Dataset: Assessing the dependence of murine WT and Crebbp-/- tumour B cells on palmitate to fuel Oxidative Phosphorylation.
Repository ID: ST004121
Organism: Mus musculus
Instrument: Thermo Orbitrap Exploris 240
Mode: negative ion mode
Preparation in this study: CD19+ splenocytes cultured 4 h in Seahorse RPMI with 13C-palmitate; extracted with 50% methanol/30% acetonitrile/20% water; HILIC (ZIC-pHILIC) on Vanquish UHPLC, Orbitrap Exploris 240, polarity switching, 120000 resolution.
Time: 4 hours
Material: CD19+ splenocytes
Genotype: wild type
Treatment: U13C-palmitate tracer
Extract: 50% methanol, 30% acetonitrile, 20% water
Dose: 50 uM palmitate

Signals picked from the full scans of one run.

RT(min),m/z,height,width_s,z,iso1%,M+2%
8.97,94.993,3.9e4,98,-,-,-
8.99,147.021,4.0e5,8,-,-,-
8.99,146.018,2.0e5,8,-,-,-
8.99,148.024,1.6e5,8,-,-,-
8.99,103.031,7.9e4,8,-,-,-
8.99,351.037,6.7e4,7,-,-,-
8.99,611.005,5.2e4,6,-,-,-
8.99,279.964,3.4e4,6,-,-,-
9.00,101.024,5.1e5,159,-,-,-
9.00,179.056,5.1e5,8,1,7,-
9.00,201.986,1.7e5,8,-,-,-
9.00,329.055,1.6e5,8,-,-,-
9.00,102.028,1.3e5,8,-,-,-
9.00,589.023,1.3e5,8,-,-,-
9.00,149.028,1.3e5,8,-,-,-
9.00,267.958,7.0e4,6,-,-,-
9.00,399.940,6.9e4,7,-,-,-
9.00,150.031,5.8e4,8,-,-,-
9.00,104.034,5.5e4,8,-,-,-
9.00,429.077,3.8e4,6,-,-,-
9.00,562.187,3.6e4,8,-,-,-
9.00,245.103,3.4e4,33,-,-,-
9.02,361.007,1.1e5,7,-,-,-
9.02,373.081,7.8e4,8,-,-,-
9.02,235.962,7.6e4,8,-,-,-
9.02,730.043,6.8e4,6,-,-,-
9.02,239.971,6.8e4,8,-,-,-
9.02,567.042,6.6e4,7,-,-,-
9.02,536.082,5.6e4,7,-,-,-
9.02,340.960,5.4e4,6,-,-,-
9.02,346.977,5.4e4,6,-,-,-
9.02,223.994,5.0e4,7,-,-,-
9.02,160.025,4.4e4,8,-,-,-
9.02,133.014,3.8e4,44,-,-,-
9.02,257.982,3.8e4,6,-,-,-
9.02,342.057,3.6e4,6,-,-,-
9.02,261.996,3.5e4,6,-,-,-
9.03,161.994,2.1e5,7,-,-,-
9.03,492.119,1.8e5,6,-,-,-
9.03,466.014,1.8e5,6,-,-,-
9.03,514.101,1.8e5,6,-,-,-
9.03,313.977,1.6e5,6,-,-,-
9.03,324.995,1.1e5,6,-,-,-
9.03,318.978,1.0e5,7,-,-,-
9.03,633.138,1.0e5,5,-,-,-
9.03,607.033,9.2e4,5,-,-,-
9.03,655.120,9.2e4,5,-,-,-
9.03,503.999,9.0e4,11,-,-,-
9.03,195.969,8.7e4,7,-,-,-
9.03,347.040,8.6e4,7,-,-,-
9.03,464.006,8.6e4,5,-,-,-
9.03,380.990,8.3e4,6,-,-,-
9.03,708.061,7.2e4,5,-,-,-
9.03,281.953,6.2e4,7,-,-,-
9.03,318.987,5.8e4,6,-,-,-
9.03,796.140,5.3e4,5,-,-,-
9.03,103.004,5.2e4,40,-,-,-
9.03,241.960,5.1e4,6,-,-,-
9.03,177.040,5.1e4,9,-,-,-
9.03,179.992,5.0e4,7,-,-,-
9.03,263.942,5.0e4,6,-,-,-
9.03,218.989,4.8e4,5,-,-,-
9.03,402.972,4.8e4,5,-,-,-
9.03,253.050,4.7e4,6,-,-,-
9.03,444.971,4.2e4,5,-,-,-
9.03,229.012,4.1e4,7,-,-,-
9.03,481.979,4.1e4,7,-,-,-
9.03,466.002,3.9e4,10,-,-,-
9.03,244.119,3.8e4,30,-,-,-
9.03,601.015,3.8e4,4,-,-,-
9.03,849.079,3.7e4,4,-,-,-
9.03,487.996,3.5e4,5,-,-,-
9.03,286.010,3.5e4,11,-,-,-
9.05,444.032,5.5e5,6,1,6,-
9.05,340.998,4.1e5,6,-,-,-
9.05,585.051,2.0e5,5,-,-,-
9.05,422.050,1.8e5,6,-,-,-
9.05,391.954,1.7e5,6,1,17,-
9.05,373.944,1.5e5,6,-,-,-
9.05,563.069,1.4e5,4,-,-,-
9.05,704.088,1.3e5,4,-,-,-
9.05,320.075,1.3e5,6,-,-,-
9.05,726.071,1.2e5,4,-,-,-
9.05,355.933,1.0e5,6,-,-,-
9.05,296.966,8.0e4,6,-,-,-
9.05,459.997,7.8e4,5,-,-,-
9.05,297.963,6.4e4,6,-,-,-
9.05,485.988,6.0e4,5,-,-,-
9.05,774.157,5.8e4,5,-,-,-
9.05,321.963,5.4e4,7,-,-,-
9.05,359.008,3.6e4,4,-,-,-
9.06,192.911,2.9e5,6,-,-,-
9.06,239.937,2.6e5,4,-,-,-
9.06,180.004,5.7e4,7,-,-,-
9.06,469.932,4.1e4,6,-,-,-
9.08,297.956,3.0e5,4,-,-,-
9.08,400.990,2.5e5,4,-,-,-
9.08,333.059,1.7e5,4,-,-,-
9.08,542.009,1.4e5,3,-,-,-
9.08,379.008,1.3e5,4,-,-,-
